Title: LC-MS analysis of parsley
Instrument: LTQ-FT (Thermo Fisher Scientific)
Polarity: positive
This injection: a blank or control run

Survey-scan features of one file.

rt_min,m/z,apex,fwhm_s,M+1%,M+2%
96.07,517.346,8.3e3,492,-,-
96.07,611.606,5.8e3,125,-,-
96.11,1120.885,5.7e3,11,-,-
96.11,481.242,5.1e3,176,-,-
96.11,781.527,4.9e3,53,-,-
96.11,329.287,4.9e3,83,-,-
96.11,448.261,4.6e3,256,-,-
96.11,483.180,4.6e3,40,-,-
96.14,637.541,8.7e3,24,-,-
96.14,282.279,5.7e3,23,-,-
96.14,481.349,4.9e3,19,-,-
96.18,552.841,7.1e3,11,-,-
96.18,502.583,5.2e3,17,-,-
96.18,381.243,4.2e3,100,-,-
96.22,253.086,1.1e4,23,-,-
96.22,394.928,1.0e4,28,-,-
96.22,502.638,6.3e3,19,-,-
96.22,323.240,5.0e3,28,-,-
96.25,776.574,1.4e4,26,30,-
96.25,519.199,1.1e4,23,-,-
96.25,497.217,1.1e4,17,40,-
96.25,514.244,6.3e3,17,-,-
96.25,528.259,6.0e3,13,-,-
96.25,607.391,5.7e3,93,-,-
96.25,958.405,4.0e3,28,-,-
96.29,984.799,5.8e3,36,-,-
96.29,1084.659,5.8e3,34,86,-
96.29,430.317,4.8e3,30,-,-
96.29,518.215,4.6e3,76,-,-
96.29,691.055,4.3e3,17,-,-
96.32,667.607,1.5e4,124,-,-
96.32,1382.129,1.3e4,43,-,-
96.32,425.289,1.0e4,36,-,-
96.32,341.251,8.5e3,30,-,-
96.32,282.279,7.4e3,15,-,-
96.32,565.604,5.6e3,36,-,-
96.32,359.261,5.5e3,19,-,-
96.32,747.866,5.4e3,36,-,-
96.32,917.539,4.1e3,17,-,-
96.36,394.919,1.1e4,32,-,-
